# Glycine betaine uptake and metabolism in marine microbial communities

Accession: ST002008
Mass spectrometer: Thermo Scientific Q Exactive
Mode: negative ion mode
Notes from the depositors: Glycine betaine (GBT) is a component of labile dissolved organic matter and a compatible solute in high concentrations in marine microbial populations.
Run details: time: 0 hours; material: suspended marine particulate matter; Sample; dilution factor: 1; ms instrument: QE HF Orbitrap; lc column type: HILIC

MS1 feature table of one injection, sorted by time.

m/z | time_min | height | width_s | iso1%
171.1383 | 20.45 | 9.9e4 | 9 | -
216.0888 | 20.48 | 3.1e5 | 14 | -
188.0572 | 20.48 | 1.9e5 | 13 | -
205.0727 | 20.48 | 1.6e5 | 16 | -
178.0616 | 20.48 | 1.6e5 | 12 | -
183.0670 | 20.48 | 1.4e5 | 7 | -
160.0622 | 20.48 | 1.0e5 | 12 | -
60.8695 | 20.50 | 6.8e5 | 6 | -
60.9474 | 20.50 | 4.8e5 | 39 | -
129.0296 | 20.50 | 1.5e5 | 10 | -
198.9555 | 20.50 | 1.2e5 | 9 | -
184.0622 | 20.52 | 1.7e5 | 15 | -
135.9442 | 20.52 | 1.3e5 | 16 | -
157.0511 | 20.53 | 6.5e5 | 10 | -
175.0619 | 20.53 | 5.8e5 | 18 | -
159.0668 | 20.53 | 5.7e5 | 13 | -
186.0780 | 20.53 | 4.5e5 | 12 | -
121.0397 | 20.53 | 4.0e5 | 9 | -
202.0730 | 20.53 | 3.9e5 | 12 | -
60.9568 | 20.53 | 3.4e5 | 33 | -
119.0604 | 20.53 | 2.3e5 | 10 | -
89.0133 | 20.53 | 2.3e5 | 16 | -
191.0569 | 20.53 | 2.2e5 | 11 | -
146.0715 | 20.53 | 2.2e5 | 31 | -
156.0559 | 20.53 | 2.0e5 | 7 | -
210.0782 | 20.53 | 1.8e5 | 16 | -
200.0936 | 20.53 | 1.6e5 | 6 | -
185.0826 | 20.53 | 1.5e5 | 18 | -
204.0887 | 20.53 | 1.5e5 | 7 | -
165.0774 | 20.53 | 1.3e5 | 18 | -
142.0401 | 20.53 | 1.1e5 | 6 | -
61.9983 | 20.55 | 2.2e5 | 10 | -
272.9245 | 20.55 | 1.5e5 | 32 | -
187.0620 | 20.56 | 3.5e5 | 11 | -
225.0893 | 20.56 | 1.9e5 | 7 | -
94.0035 | 20.56 | 1.4e5 | 11 | -
206.9521 | 20.56 | 1.3e5 | 26 | -
110.0236 | 20.56 | 8.9e4 | 6 | -
61.0166 | 20.58 | 5.7e5 | 9 | -
110.0430 | 20.58 | 1.7e5 | 9 | -
115.0754 | 20.60 | 3.8e5 | 62 | -
61.0055 | 20.60 | 2.0e5 | 7 | -
107.0240 | 20.61 | 4.1e5 | 6 | -
277.9177 | 20.61 | 1.2e5 | 9 | -
80.0105 | 20.63 | 1.6e5 | 18 | -
61.0166 | 20.69 | 6.9e5 | 3 | -
60.9667 | 20.69 | 6.0e5 | 9 | -
61.0090 | 20.69 | 1.6e5 | 9 | -
105.9348 | 20.69 | 1.1e5 | 9 | -
133.9841 | 20.71 | 1.7e5 | 43 | -
294.9054 | 20.71 | 1.1e5 | 9 | -
100.0029 | 20.72 | 1.5e5 | 22 | -
116.9275 | 20.75 | 3.9e5 | 119 | -
61.0270 | 20.75 | 2.6e5 | 27 | -
89.0232 | 20.75 | 1.2e5 | 38 | -
222.9146 | 20.77 | 1.3e5 | 29 | -
274.9094 | 20.77 | 1.1e5 | 5 | -
180.9574 | 20.78 | 4.1e5 | 399 | -
227.9221 | 20.78 | 2.3e5 | 44 | -
183.0669 | 20.78 | 1.5e5 | 7 | -
214.9334 | 20.78 | 1.0e5 | 14 | -
63.9995 | 20.80 | 1.8e5 | 12 | -
61.0368 | 20.80 | 1.8e5 | 7 | -
66.0086 | 20.82 | 5.5e5 | 11 | -
69.0082 | 20.82 | 2.9e5 | 18 | -
72.9920 | 20.82 | 1.3e5 | 8 | -
123.0189 | 20.83 | 2.4e5 | 52 | -
150.0300 | 20.83 | 2.0e5 | 12 | -
94.0035 | 20.83 | 1.9e5 | 8 | -
127.0503 | 20.83 | 1.9e5 | 16 | -
193.0725 | 20.83 | 1.8e5 | 27 | -
188.9538 | 20.83 | 1.7e5 | 43 | -
179.0567 | 20.83 | 1.6e5 | 16 | -
135.0302 | 20.83 | 1.4e5 | 7 | -
165.0186 | 20.83 | 1.3e5 | 31 | -
60.9827 | 20.85 | 7.4e5 | 5 | -
191.0570 | 20.85 | 1.7e5 | 27 | -
88.0028 | 20.85 | 1.6e5 | 16 | -
265.9104 | 20.85 | 1.4e5 | 18 | -
257.9215 | 20.85 | 1.1e5 | 14 | -
61.0167 | 20.86 | 6.5e5 | 7 | -
134.9810 | 20.88 | 1.3e5 | 9 | -
67.0290 | 20.90 | 2.9e5 | 30 | -
84.0191 | 20.90 | 2.1e5 | 47 | -
110.0430 | 20.90 | 2.1e5 | 36 | -
134.0714 | 20.90 | 1.8e5 | 11 | -
272.9242 | 20.90 | 1.6e5 | 20 | -
214.0804 | 20.90 | 1.5e5 | 82 | -
60.9569 | 20.91 | 2.1e5 | 8 | -
133.0591 | 20.91 | 1.5e5 | 13 | -
135.9441 | 20.91 | 1.4e5 | 28 | -
169.0513 | 20.91 | 9.4e4 | 7 | -
123.9010 | 20.94 | 1.6e5 | 17 | -
108.0385 | 20.94 | 1.2e5 | 22 | -
203.9283 | 20.97 | 1.1e5 | 9 | -
140.9646 | 20.99 | 4.0e5 | 347 | -
227.9181 | 20.99 | 1.6e5 | 32 | -
112.9981 | 20.99 | 1.3e5 | 4 | -
76.9868 | 21.01 | 3.2e5 | 23 | -
140.0455 | 21.01 | 2.4e5 | 15 | -
